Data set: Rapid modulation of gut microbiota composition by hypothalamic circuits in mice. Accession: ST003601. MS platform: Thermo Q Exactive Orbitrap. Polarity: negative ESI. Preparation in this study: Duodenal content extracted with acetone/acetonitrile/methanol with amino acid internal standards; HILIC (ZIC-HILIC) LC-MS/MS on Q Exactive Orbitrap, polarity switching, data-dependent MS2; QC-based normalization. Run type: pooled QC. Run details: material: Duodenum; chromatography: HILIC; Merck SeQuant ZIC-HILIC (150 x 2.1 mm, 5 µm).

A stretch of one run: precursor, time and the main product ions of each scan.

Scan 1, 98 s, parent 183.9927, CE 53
68.996 = 999
69.999 = 510
80.024 = 37
112.987 = 135
113.990 = 240
116.904 = 34
137.137 = 44
143.957 = 41

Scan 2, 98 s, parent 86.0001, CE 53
54.295 = 44
55.644 = 44
56.080 = 54
59.840 = 46
60.643 = 49
80.749 = 45
86.000 = 999

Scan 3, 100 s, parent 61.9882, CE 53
61.988 = 999

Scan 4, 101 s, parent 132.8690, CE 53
68.996 = 887
86.005 = 55
89.963 = 70
91.990 = 119
112.987 = 158
115.005 = 88
132.869 = 999

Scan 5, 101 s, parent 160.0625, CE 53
80.029 = 462
83.135 = 409
88.041 = 999

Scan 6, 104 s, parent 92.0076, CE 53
91.989 = 999
91.995 = 631

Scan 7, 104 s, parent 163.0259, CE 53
60.064 = 376
91.990 = 839
118.915 = 433
118.994 = 999
134.042 = 489

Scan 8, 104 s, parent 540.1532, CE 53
65.040 = 72
67.019 = 47
79.958 = 459
80.966 = 96
91.056 = 162
91.992 = 88
93.035 = 452
119.052 = 864
121.031 = 999
135.047 = 174
241.088 = 329
281.132 = 48
321.044 = 334

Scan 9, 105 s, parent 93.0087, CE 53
65.015 = 999
65.998 = 468
72.677 = 160
86.486 = 178
93.010 = 889

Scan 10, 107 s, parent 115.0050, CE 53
68.996 = 50
71.014 = 999
91.990 = 67
115.005 = 93

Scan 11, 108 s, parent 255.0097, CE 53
61.988 = 935
70.038 = 149
89.025 = 999
223.801 = 242

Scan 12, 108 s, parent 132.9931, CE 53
64.007 = 52
68.996 = 999
91.991 = 95
101.930 = 67
105.869 = 58
112.987 = 139
115.005 = 92

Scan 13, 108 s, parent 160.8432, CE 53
52.070 = 168
58.975 = 184
79.899 = 181
91.992 = 272
131.050 = 182
145.855 = 205
160.843 = 999

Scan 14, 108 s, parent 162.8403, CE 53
91.990 = 299
118.994 = 370
139.943 = 234
162.841 = 999

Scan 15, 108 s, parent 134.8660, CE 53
65.015 = 38
89.025 = 999
92.026 = 122
99.927 = 127
134.867 = 566

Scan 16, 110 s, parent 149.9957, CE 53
89.078 = 157
97.996 = 196
106.006 = 554
130.836 = 177
149.996 = 999

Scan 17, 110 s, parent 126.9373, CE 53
57.108 = 50
59.014 = 53
60.290 = 42
61.776 = 41
82.947 = 999
94.300 = 49
115.360 = 52

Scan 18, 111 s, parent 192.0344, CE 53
51.706 = 157
77.807 = 159
80.966 = 999
86.630 = 164
91.065 = 161
91.989 = 198

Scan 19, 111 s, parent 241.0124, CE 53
50.867 = 786
64.908 = 841
73.236 = 818
82.030 = 974
83.467 = 829
93.697 = 835
93.848 = 999
94.308 = 804
95.251 = 775
159.567 = 863

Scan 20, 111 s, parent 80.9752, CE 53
52.606 = 809
66.170 = 999
69.404 = 906
69.894 = 907
71.856 = 982

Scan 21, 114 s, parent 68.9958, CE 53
51.307 = 955
54.146 = 984
58.196 = 913
60.467 = 999

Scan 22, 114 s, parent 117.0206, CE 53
73.030 = 350
74.033 = 999
100.013 = 118

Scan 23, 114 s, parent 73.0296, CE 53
51.625 = 15
73.030 = 999

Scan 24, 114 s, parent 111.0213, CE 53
68.014 = 16
91.992 = 39
111.021 = 999

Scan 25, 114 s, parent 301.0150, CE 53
68.996 = 137
70.031 = 15
73.030 = 999
78.959 = 21
99.010 = 90
112.987 = 28
117.021 = 519

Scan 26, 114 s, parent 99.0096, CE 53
55.019 = 373
57.976 = 303
99.010 = 999

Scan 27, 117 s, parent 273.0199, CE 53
68.996 = 999
73.030 = 14
89.025 = 279
91.992 = 31
112.987 = 227
122.062 = 16
147.832 = 15
182.990 = 21
207.753 = 13
208.060 = 15

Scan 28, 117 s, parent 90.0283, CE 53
52.825 = 61
55.738 = 73
61.532 = 70
90.029 = 999

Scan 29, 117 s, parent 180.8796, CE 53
57.976 = 999
59.972 = 113
72.979 = 23
79.920 = 24
79.958 = 27
91.992 = 35
116.936 = 100
180.879 = 144

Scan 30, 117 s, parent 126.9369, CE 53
79.054 = 87
82.946 = 999
91.992 = 464

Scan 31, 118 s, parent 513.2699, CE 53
57.033 = 34
79.958 = 999
80.966 = 132
91.990 = 141
96.961 = 41
106.982 = 72
124.009 = 59
306.753 = 42
446.831 = 41
472.982 = 40
513.272 = 772

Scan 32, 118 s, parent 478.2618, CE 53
60.031 = 42
79.958 = 999
80.966 = 138
91.991 = 207
93.014 = 44
106.982 = 119
124.008 = 48
478.264 = 933

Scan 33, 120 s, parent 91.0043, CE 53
61.097 = 943
75.504 = 999

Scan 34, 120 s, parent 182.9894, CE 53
68.996 = 999
112.987 = 281

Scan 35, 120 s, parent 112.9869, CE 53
68.996 = 999
112.987 = 47

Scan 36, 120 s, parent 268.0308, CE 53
61.988 = 999

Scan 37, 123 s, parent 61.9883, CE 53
61.988 = 999

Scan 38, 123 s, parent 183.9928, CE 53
61.967 = 25
68.996 = 999
69.999 = 522
91.992 = 44
112.987 = 95
113.990 = 225

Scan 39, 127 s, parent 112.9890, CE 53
68.996 = 999
112.987 = 45

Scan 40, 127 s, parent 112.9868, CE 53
68.996 = 999
112.987 = 40

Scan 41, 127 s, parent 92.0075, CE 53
59.074 = 856
63.478 = 805
67.716 = 854
69.084 = 862
72.446 = 880
87.613 = 999

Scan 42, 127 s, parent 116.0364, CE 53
67.939 = 37
72.046 = 100
74.025 = 999
91.993 = 45
116.037 = 95

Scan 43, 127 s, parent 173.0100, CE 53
51.694 = 481
54.863 = 576
91.991 = 999
103.200 = 605

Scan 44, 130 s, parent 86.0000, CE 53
52.174 = 37
55.191 = 39
66.424 = 34
86.000 = 999

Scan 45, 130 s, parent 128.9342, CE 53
57.330 = 69
70.649 = 73
83.753 = 70
84.944 = 999
91.579 = 72
99.926 = 77
110.627 = 88

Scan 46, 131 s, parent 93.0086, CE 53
52.971 = 133
64.007 = 227
65.014 = 711
65.999 = 334
93.010 = 999

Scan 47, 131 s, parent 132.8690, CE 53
68.996 = 999
71.014 = 407
85.030 = 79
92.887 = 55
93.006 = 59
112.987 = 156
115.005 = 61
132.869 = 805

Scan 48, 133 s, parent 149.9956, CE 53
105.080 = 178
106.006 = 703
112.043 = 194
149.996 = 999

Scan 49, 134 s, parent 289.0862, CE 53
91.993 = 589
102.057 = 999
141.018 = 352
172.067 = 429
213.833 = 367
246.045 = 376

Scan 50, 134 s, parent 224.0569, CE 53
56.041 = 428
61.988 = 999
90.056 = 402
91.989 = 629
91.994 = 693
108.023 = 682
119.907 = 532
174.869 = 485

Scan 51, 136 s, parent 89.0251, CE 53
71.014 = 23
87.010 = 17
89.025 = 999
